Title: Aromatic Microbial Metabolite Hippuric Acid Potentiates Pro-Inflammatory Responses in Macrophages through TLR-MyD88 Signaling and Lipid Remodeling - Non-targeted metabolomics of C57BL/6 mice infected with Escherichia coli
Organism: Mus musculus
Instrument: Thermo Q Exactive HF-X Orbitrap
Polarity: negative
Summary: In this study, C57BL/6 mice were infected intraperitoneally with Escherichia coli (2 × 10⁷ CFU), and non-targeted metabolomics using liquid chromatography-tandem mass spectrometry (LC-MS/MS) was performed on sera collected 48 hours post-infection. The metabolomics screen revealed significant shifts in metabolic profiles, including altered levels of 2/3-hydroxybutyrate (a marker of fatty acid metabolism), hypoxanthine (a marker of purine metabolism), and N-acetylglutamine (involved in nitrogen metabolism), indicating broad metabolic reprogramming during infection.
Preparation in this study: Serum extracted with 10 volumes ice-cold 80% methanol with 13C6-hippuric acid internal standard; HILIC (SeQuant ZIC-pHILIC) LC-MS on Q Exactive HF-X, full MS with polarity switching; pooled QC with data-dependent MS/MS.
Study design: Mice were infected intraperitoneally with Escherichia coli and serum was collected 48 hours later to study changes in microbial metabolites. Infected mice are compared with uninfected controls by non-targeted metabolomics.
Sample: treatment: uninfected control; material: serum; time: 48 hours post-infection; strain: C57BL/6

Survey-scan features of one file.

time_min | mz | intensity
8.39 | 383.1143 | 1.9e5
8.41 | 283.0299 | 3.9e6
8.41 | 87.0087 | 2.6e6
8.41 | 85.0295 | 1.7e6
8.41 | 463.0936 | 1.4e6
8.41 | 118.0508 | 8.6e5
8.41 | 273.0075 | 5.3e5
8.41 | 390.1442 | 4.8e5
8.41 | 416.1789 | 4.6e5
8.41 | 118.9805 | 4.3e5
8.41 | 277.0331 | 4.2e5
8.41 | 99.0087 | 3.9e5
8.41 | 367.0914 | 3.3e5
8.41 | 444.0865 | 2.9e5
8.41 | 148.9910 | 2.8e5
8.41 | 541.0711 | 2.5e5
8.41 | 239.0229 | 2.4e5
8.41 | 349.1618 | 2.4e5
8.41 | 105.9359 | 2.3e5
8.41 | 298.9896 | 2.2e5
8.41 | 275.0539 | 2.1e5
8.41 | 284.0293 | 1.9e5
8.43 | 174.9566 | 2.1e6
8.43 | 445.0829 | 1.1e6
8.43 | 288.1202 | 7.5e5
8.43 | 401.0758 | 6.0e5
8.43 | 79.9572 | 4.5e5
8.43 | 363.0742 | 3.0e5
8.43 | 417.1882 | 2.9e5
8.43 | 360.1302 | 2.7e5
8.43 | 302.1358 | 1.9e5
8.45 | 425.1111 | 1.0e6
8.45 | 83.0139 | 4.4e5
8.45 | 595.7717 | 4.0e5
8.45 | 172.9008 | 3.7e5
8.45 | 367.1176 | 2.7e5
8.45 | 188.0928 | 2.6e5
8.45 | 305.0736 | 2.6e5
8.45 | 132.8678 | 2.2e5
8.47 | 143.0349 | 3.8e6
8.47 | 91.0220 | 3.3e6
8.47 | 153.0168 | 5.4e5
8.47 | 176.0281 | 4.4e5
8.47 | 174.8988 | 2.9e5
8.47 | 265.1480 | 2.7e5
8.47 | 385.1162 | 2.6e5
8.47 | 361.1242 | 2.4e5
8.47 | 201.1244 | 2.0e5
8.49 | 87.0087 | 2.9e6
8.49 | 85.0295 | 2.4e6
8.49 | 242.0518 | 1.2e6
8.49 | 126.0114 | 1.0e6
8.49 | 239.1150 | 6.2e5
8.49 | 205.0353 | 5.2e5
8.49 | 424.1148 | 3.2e5
8.50 | 119.0349 | 3.5e6
8.50 | 84.0091 | 2.4e6
8.50 | 335.0953 | 1.2e6
8.50 | 367.1188 | 3.3e5
8.50 | 966.6854 | 2.5e5
8.50 | 514.1020 | 2.1e5
8.52 | 138.0195 | 3.6e6
8.52 | 271.0041 | 3.4e6
8.52 | 206.0104 | 5.2e5
8.52 | 152.0353 | 5.1e5
8.52 | 272.9999 | 3.5e5
8.54 | 195.0510 | 3.7e6
8.54 | 157.1233 | 2.2e6
8.54 | 303.1249 | 6.7e5
8.54 | 218.0104 | 2.3e5
8.54 | 286.9780 | 2.2e5
8.54 | 585.1251 | 1.9e5
8.56 | 217.0298 | 3.7e6
8.56 | 123.0615 | 1.2e6
8.56 | 124.0028 | 9.2e5
8.58 | 96.9773 | 6.4e5
8.58 | 306.1003 | 3.0e5
8.60 | 80.9651 | 3.9e5
8.62 | 81.9531 | 6.6e5
8.62 | 749.0822 | 6.0e5
8.62 | 165.0192 | 2.9e5
8.62 | 76.0193 | 2.5e5
8.62 | 189.0880 | 2.0e5
8.63 | 499.0518 | 1.7e6
8.63 | 624.0667 | 7.6e5
8.63 | 106.9808 | 5.5e5
8.63 | 874.0976 | 3.9e5
8.63 | 436.1591 | 3.5e5
8.63 | 76.0186 | 2.9e5
8.63 | 521.0335 | 2.8e5
8.63 | 631.1400 | 2.2e5
8.65 | 318.0959 | 1.7e6
8.65 | 197.0220 | 6.7e5
8.65 | 501.0475 | 3.4e5
8.65 | 107.0349 | 3.3e5
8.65 | 122.0330 | 2.0e5
8.67 | 111.9471 | 2.0e6
8.67 | 171.0063 | 1.6e6
8.67 | 256.0956 | 1.1e6
8.67 | 226.0486 | 3.2e5
8.67 | 78.9590 | 3.0e5
8.67 | 225.0617 | 2.5e5
8.67 | 491.1237 | 2.1e5
8.69 | 381.1104 | 1.9e6
8.69 | 125.0043 | 1.9e6
8.69 | 242.0799 | 1.1e6
8.69 | 76.9700 | 9.9e5
8.69 | 124.0189 | 9.7e5
8.69 | 117.0193 | 9.2e5
8.69 | 124.4103 | 4.6e5
8.69 | 123.6062 | 4.6e5
8.69 | 328.1168 | 4.4e5
8.69 | 285.0165 | 4.1e5
8.69 | 143.0713 | 2.1e5
8.69 | 506.1251 | 2.1e5
8.71 | 124.0111 | 1.3e6
8.71 | 492.1203 | 8.4e5
8.71 | 124.0153 | 7.8e5
8.73 | 112.0165 | 9.0e5
8.73 | 123.9954 | 8.2e5
8.73 | 382.0482 | 7.8e5
8.73 | 83.0139 | 6.2e5
8.73 | 97.0294 | 2.4e5
8.75 | 72.9931 | 1.7e6
8.75 | 73.0294 | 1.4e6
8.75 | 99.0087 | 6.2e5
8.75 | 353.0960 | 3.5e5
8.76 | 87.0088 | 3.3e6
8.76 | 95.0138 | 1.4e6
8.76 | 277.0589 | 1.0e6
8.76 | 307.1147 | 5.2e5
8.76 | 387.1654 | 4.8e5
8.76 | 367.1189 | 3.8e5
8.76 | 135.0451 | 3.4e5
8.76 | 74.9907 | 2.2e5
8.78 | 130.0509 | 2.4e6
8.78 | 125.0177 | 2.1e6
8.78 | 131.0348 | 1.9e6
8.78 | 116.9285 | 1.5e6
8.78 | 149.0454 | 1.1e6
8.78 | 75.0087 | 1.1e6
8.78 | 228.0813 | 5.9e5
8.78 | 124.0188 | 4.5e5
8.78 | 98.0069 | 2.6e5
8.80 | 121.0295 | 1.9e6
8.80 | 310.1149 | 1.6e6
8.80 | 125.0241 | 5.8e5
8.82 | 91.0221 | 3.0e6
8.82 | 202.0721 | 4.2e5
8.82 | 131.0590 | 2.0e5
8.84 | 112.0516 | 6.4e5
8.84 | 91.7774 | 4.9e5
8.84 | 169.0982 | 4.8e5
8.84 | 261.1316 | 4.5e5
8.84 | 212.0653 | 4.2e5
8.84 | 91.7783 | 3.8e5
8.84 | 392.2013 | 3.5e5
8.84 | 268.1039 | 3.4e5
8.84 | 307.0843 | 2.2e5
8.84 | 385.1162 | 2.1e5
8.84 | 401.0759 | 2.0e5
8.86 | 283.1137 | 3.1e6
8.86 | 84.0091 | 2.5e6
8.86 | 445.0829 | 1.8e6
8.86 | 309.1093 | 1.7e6
8.86 | 546.1730 | 1.7e6
8.86 | 341.1500 | 9.7e5
8.86 | 76.9700 | 9.3e5
8.86 | 463.0936 | 5.5e5
8.86 | 555.1548 | 4.8e5
8.86 | 92.0475 | 4.5e5
8.86 | 267.0722 | 3.7e5
8.86 | 554.1585 | 3.2e5
8.86 | 444.0864 | 3.1e5
8.86 | 520.1570 | 2.5e5
8.86 | 118.9805 | 2.4e5
8.86 | 382.1039 | 2.4e5
8.86 | 299.0875 | 2.2e5
8.86 | 436.1654 | 2.2e5
8.86 | 152.0440 | 2.2e5
8.86 | 174.8988 | 2.0e5
8.88 | 283.0299 | 2.5e6
8.88 | 383.1004 | 7.8e5
8.88 | 282.0335 | 5.1e5
8.88 | 224.0653 | 1.9e5
8.90 | 174.9566 | 2.3e6
8.90 | 101.0607 | 2.0e6
8.90 | 278.9814 | 9.7e5
8.90 | 205.0524 | 2.9e5
8.90 | 549.0567 | 2.2e5
8.91 | 129.0193 | 2.6e6
8.91 | 116.9284 | 2.5e6
8.91 | 261.0381 | 9.3e5
8.91 | 360.0110 | 9.1e5
8.91 | 80.9747 | 6.2e5
8.91 | 362.0071 | 3.9e5
8.91 | 379.0691 | 2.3e5
8.91 | 304.0275 | 2.2e5
8.91 | 397.0795 | 2.2e5
8.91 | 172.9008 | 1.9e5
8.93 | 145.0617 | 3.8e6
8.93 | 191.0197 | 3.8e6
8.93 | 194.9058 | 2.6e6
8.93 | 189.0881 | 7.4e5
8.93 | 261.0639 | 5.7e5
8.93 | 438.9845 | 5.6e5
8.93 | 291.0487 | 3.7e5
8.95 | 281.9777 | 8.1e5
8.95 | 158.9519 | 4.9e5
8.95 | 110.9852 | 2.9e5
8.95 | 377.0021 | 2.6e5
8.95 | 319.1003 | 2.6e5
8.95 | 187.1088 | 2.1e5
8.95 | 99.0451 | 2.1e5
8.97 | 166.0542 | 2.9e6
8.97 | 166.0179 | 1.4e6
8.97 | 172.9578 | 1.2e6
8.97 | 209.0303 | 7.9e5
8.97 | 195.9058 | 4.0e5
8.99 | 124.0402 | 8.9e5
8.99 | 272.8833 | 5.3e5
8.99 | 175.0247 | 2.9e5
8.99 | 390.9814 | 2.0e5
9.01 | 276.0635 | 4.9e5
9.03 | 127.0512 | 3.6e6
9.03 | 325.1253 | 2.5e6
9.03 | 217.0829 | 1.3e6
9.03 | 167.0437 | 9.9e5
9.03 | 473.5420 | 5.6e5
9.05 | 96.9697 | 1.9e6
9.05 | 710.8177 | 1.5e6
9.05 | 324.0936 | 6.8e5
9.05 | 286.0028 | 4.4e5
9.06 | 174.9566 | 2.2e6
9.06 | 319.0270 | 2.1e6
9.06 | 145.0475 | 5.4e5
9.06 | 329.0869 | 3.9e5
9.06 | 145.0763 | 3.3e5
9.06 | 145.0512 | 3.0e5
9.06 | 145.0750 | 2.0e5
9.06 | 397.0045 | 1.9e5
9.08 | 146.0587 | 1.5e6
9.08 | 73.0295 | 1.0e6
9.08 | 306.0766 | 6.8e5
9.08 | 115.9206 | 6.3e5
9.08 | 340.0673 | 4.9e5
9.08 | 481.1643 | 4.3e5
9.08 | 227.0439 | 4.1e5
9.08 | 145.0690 | 2.9e5
9.08 | 459.1699 | 2.8e5
9.10 | 291.1311 | 3.8e6
9.10 | 138.0196 | 3.6e6
9.10 | 143.1078 | 2.2e6
9.10 | 188.0564 | 2.0e6
9.10 | 121.0294 | 1.8e6
9.10 | 87.0451 | 1.6e6
9.10 | 147.0426 | 1.5e6
9.10 | 101.0243 | 1.3e6
9.10 | 101.0719 | 9.0e5
9.10 | 356.1498 | 8.8e5
9.10 | 107.0250 | 4.5e5
9.10 | 244.9871 | 3.3e5
9.10 | 495.1154 | 2.0e5
9.12 | 493.1202 | 5.0e5
9.12 | 125.0355 | 4.7e5
9.12 | 200.9972 | 3.2e5
9.14 | 174.9566 | 2.5e6
9.14 | 151.0624 | 1.1e6
9.14 | 263.0091 | 5.1e5
9.14 | 327.0128 | 2.8e5
9.14 | 182.9867 | 2.8e5
9.14 | 487.1782 | 1.9e5
9.16 | 157.1233 | 1.9e6
9.16 | 171.1390 | 8.4e5
9.16 | 145.0522 | 3.7e5
9.16 | 423.0011 | 2.6e5
9.16 | 231.0623 | 2.5e5
9.16 | 345.0234 | 2.4e5
9.18 | 314.0971 | 1.6e6
9.18 | 134.0491 | 4.6e5
9.18 | 151.0562 | 4.1e5
9.18 | 660.2937 | 3.5e5
9.18 | 336.0790 | 3.0e5
9.18 | 129.0322 | 2.4e5
9.18 | 348.0348 | 2.4e5
9.19 | 131.0461 | 3.8e6
9.19 | 107.0664 | 5.8e5
9.19 | 188.1040 | 4.9e5
9.19 | 103.0530 | 3.3e5
9.19 | 357.1338 | 2.2e5
9.19 | 320.1107 | 2.0e5
9.21 | 315.0811 | 4.5e5
9.21 | 245.9711 | 2.6e5
9.23 | 87.0087 | 9.9e5
9.23 | 76.9700 | 8.5e5
9.23 | 247.0936 | 7.4e5
9.23 | 146.0493 | 4.5e5
9.23 | 168.0278 | 4.3e5
9.25 | 320.0111 | 5.0e5
9.25 | 240.0007 | 2.7e5
9.25 | 300.0813 | 2.4e5
9.25 | 155.0349 | 2.2e5
9.25 | 204.0512 | 2.1e5
9.25 | 261.0728 | 2.1e5
9.27 | 299.0973 | 4.8e5
9.29 | 159.0297 | 5.4e5
9.31 | 172.9579 | 1.6e6
9.31 | 305.0115 | 1.2e6
9.31 | 113.0356 | 1.1e6
9.31 | 160.0614 | 7.6e5
9.31 | 114.0196 | 6.5e5
9.31 | 285.0817 | 4.4e5
9.31 | 896.9065 | 3.7e5
9.31 | 193.0353 | 3.2e5
9.31 | 350.8606 | 2.6e5
9.33 | 191.0198 | 1.2e6
9.33 | 76.9700 | 9.7e5
9.33 | 214.0486 | 9.5e5
9.33 | 260.0234 | 6.2e5
9.33 | 153.0281 | 5.6e5
9.33 | 213.0282 | 3.6e5
9.33 | 235.0102 | 2.2e5
9.35 | 143.1077 | 2.4e6
9.35 | 147.0298 | 2.0e6
9.35 | 115.0764 | 1.9e6
9.35 | 180.9000 | 7.3e5
9.35 | 258.9211 | 4.5e5
9.35 | 198.9543 | 3.5e5
9.36 | 78.9590 | 1.4e6
9.36 | 222.9235 | 3.9e5
9.36 | 162.9567 | 3.9e5
9.36 | 238.9262 | 3.4e5
9.36 | 340.9030 | 3.2e5
9.36 | 276.9316 | 2.4e5
9.36 | 140.9414 | 2.1e5
9.36 | 297.8957 | 2.0e5
9.38 | 96.9697 | 1.7e6
9.38 | 332.9174 | 1.5e6
9.38 | 296.8961 | 1.4e6
9.38 | 314.9068 | 1.3e6
9.38 | 336.8985 | 7.7e5
9.38 | 237.9290 | 5.7e5
9.38 | 410.8948 | 4.0e5
9.38 | 374.8735 | 2.8e5
9.38 | 392.8843 | 2.7e5
9.38 | 218.9188 | 2.2e5
9.38 | 266.0671 | 2.1e5
9.40 | 104.0353 | 3.7e6
9.40 | 160.0615 | 3.4e6
9.40 | 214.0487 | 2.8e6
9.40 | 161.0455 | 2.2e6
9.40 | 175.0440 | 1.1e6
9.40 | 254.9400 | 7.9e5
9.40 | 130.0509 | 7.6e5
9.40 | 396.8652 | 3.0e5
9.40 | 173.9575 | 1.9e5
9.42 | 147.0298 | 2.4e6
9.42 | 101.0607 | 2.0e6
9.42 | 259.0129 | 2.3e5
9.42 | 296.0380 | 2.1e5
9.44 | 115.0400 | 9.4e5
9.46 | 194.9058 | 3.6e6
9.46 | 161.0455 | 3.1e6
9.46 | 137.0405 | 1.7e6
9.46 | 225.0993 | 1.2e6
9.46 | 283.1048 | 1.0e6
9.46 | 273.0382 | 4.2e5
9.48 | 278.0005 | 2.4e6
9.48 | 300.0490 | 7.3e5
9.48 | 285.9864 | 5.9e5
9.48 | 232.9247 | 5.8e5
9.48 | 131.0349 | 5.1e5
9.48 | 174.0881 | 4.3e5
9.48 | 231.0598 | 2.9e5
9.48 | 310.9021 | 2.9e5
9.48 | 292.8916 | 2.6e5
9.48 | 355.9780 | 2.6e5
9.48 | 279.0000 | 2.4e5
9.48 | 258.9918 | 2.3e5
9.48 | 115.9206 | 2.2e5
9.50 | 408.9233 | 2.2e6
9.50 | 74.0247 | 1.9e6
9.50 | 142.0509 | 1.7e6
9.50 | 409.1741 | 1.5e6
9.50 | 108.0424 | 1.5e6
9.50 | 176.0564 | 7.9e5
9.50 | 829.8466 | 7.3e5
9.50 | 382.1006 | 5.6e5
9.50 | 173.0090 | 5.4e5
9.50 | 326.9372 | 5.2e5
9.50 | 90.9857 | 3.8e5
9.50 | 91.0415 | 3.3e5
9.50 | 409.6753 | 3.3e5
9.50 | 100.0404 | 2.8e5
9.50 | 90.9867 | 2.7e5
9.50 | 91.0424 | 2.3e5
9.50 | 254.0342 | 1.9e5
9.52 | 136.0436 | 2.4e6
9.52 | 76.9700 | 9.4e5
9.52 | 95.9801 | 8.5e5
